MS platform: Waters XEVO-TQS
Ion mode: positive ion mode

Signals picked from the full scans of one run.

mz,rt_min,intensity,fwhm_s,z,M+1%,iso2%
497.693,6.98,1.3e8,10,-,-,-
497.757,6.98,1.3e8,10,-,-,-
497.821,6.98,1.3e8,10,-,-,-
497.885,6.98,1.3e8,10,-,-,-
497.949,6.98,1.3e8,10,-,-,-
361.447,6.98,1.3e8,124,-,-,-
521.766,6.98,1.3e8,14,-,-,-
495.900,6.98,1.3e8,18,-,-,-
716.644,7.02,1.3e8,94,-,-,-
716.132,7.02,1.3e8,94,-,-,-
716.196,7.02,1.3e8,100,-,-,-
716.260,7.02,1.3e8,100,-,-,-
716.324,7.02,1.3e8,100,-,-,-
525.287,7.53,1.3e8,12,-,-,-
525.351,7.53,1.3e8,12,-,-,-
525.415,7.53,1.3e8,12,-,-,-
525.479,7.53,1.3e8,12,-,-,-
776.310,7.53,1.3e8,8,-,-,-
716.644,7.56,1.3e8,94,-,-,-
716.132,7.56,1.3e8,94,-,-,-
716.516,7.56,1.3e8,100,-,-,-
716.580,7.56,1.3e8,100,-,-,-
716.068,7.56,1.3e8,94,-,-,-
761.585,7.56,1.3e8,153,-,-,-
768.692,7.56,1.3e8,149,-,-,-
784.056,7.56,1.3e8,137,-,-,-
788.409,7.56,1.3e8,147,-,-,-
788.473,7.56,1.3e8,143,-,-,-
784.696,7.56,1.3e8,114,-,-,-
716.004,7.60,1.3e8,92,-,-,-
761.649,7.60,1.3e8,151,-,-,-
788.601,7.60,1.3e8,143,-,-,-
788.537,7.60,1.3e8,143,-,-,-
784.760,7.60,1.3e8,112,-,-,-
784.824,7.60,1.3e8,108,-,-,-
784.888,7.60,1.3e8,100,-,-,-
784.952,7.60,1.3e8,104,-,-,-
785.144,7.60,1.3e8,98,-,-,-
716.708,7.63,1.3e8,92,-,-,-
761.714,7.63,1.3e8,153,-,-,-
783.992,7.63,1.3e8,104,-,-,-
788.665,7.63,1.3e8,141,-,-,-
785.464,7.63,1.3e8,94,-,-,-
785.848,7.63,1.3e8,139,-,-,-
785.336,7.63,1.3e8,96,-,-,-
785.016,7.63,1.3e8,98,-,-,-
785.080,7.63,1.3e8,98,-,-,-
785.208,7.63,1.3e8,100,-,-,-
785.272,7.63,1.3e8,98,-,-,-
716.772,7.66,1.3e8,92,-,-,-
788.729,7.66,1.3e8,141,-,-,-
785.400,7.66,1.3e8,96,-,-,-
716.836,7.70,1.3e8,92,-,-,-
717.093,7.70,1.3e8,69,-,-,-
761.778,7.70,1.3e8,153,-,-,-
757.808,7.70,1.3e8,92,-,-,-
808.703,7.70,1.3e8,59,-,-,-
808.767,7.70,1.3e8,45,-,-,-
808.831,7.70,1.3e8,45,-,-,-
808.639,7.70,1.3e8,122,-,-,-
808.127,7.70,1.3e8,120,-,-,-
808.191,7.70,1.3e8,122,-,-,-
808.255,7.70,1.3e8,122,-,-,-
808.319,7.70,1.3e8,122,-,-,-
808.383,7.70,1.3e8,124,-,-,-
808.447,7.70,1.3e8,122,-,-,-
808.511,7.70,1.3e8,122,-,-,-
808.575,7.70,1.3e8,122,-,-,-
808.063,7.70,1.3e8,108,-,-,-
807.935,7.70,1.3e8,43,-,-,-
807.999,7.70,1.3e8,47,-,-,-
785.528,7.70,1.3e8,94,-,-,-
785.592,7.70,1.3e8,90,-,-,-
785.784,7.70,1.3e8,90,-,-,-
716.900,7.77,1.3e8,88,-,-,-
716.964,7.77,1.3e8,86,-,-,-
717.028,7.77,1.3e8,67,-,-,-
810.431,7.77,1.3e8,124,-,-,-
783.928,7.77,1.3e8,100,-,-,-
768.115,7.77,1.3e8,149,-,-,-
788.793,7.77,1.3e8,133,-,-,-
785.656,7.77,1.3e8,90,-,-,-
785.720,7.77,1.3e8,86,-,-,-
717.156,7.80,1.3e8,63,-,-,-
717.349,7.80,1.3e8,59,-,-,-
717.413,7.80,1.3e8,59,-,-,-
717.220,7.80,1.3e8,63,-,-,-
810.303,7.80,1.3e8,122,-,-,-
810.367,7.80,1.3e8,122,-,-,-
717.285,7.83,1.3e8,61,-,-,-
717.477,7.83,1.3e8,55,-,-,-
761.778,7.83,1.3e8,153,-,-,-
810.239,7.83,1.3e8,116,-,-,-
810.495,7.83,1.3e8,124,-,-,-
810.559,7.83,1.3e8,122,-,-,-
761.842,7.87,1.3e8,153,-,-,-
810.111,7.87,1.3e8,116,-,-,-
810.623,7.87,1.3e8,112,-,-,-
810.751,7.90,1.3e8,110,-,-,-
359.526,7.94,1.3e8,122,-,-,-
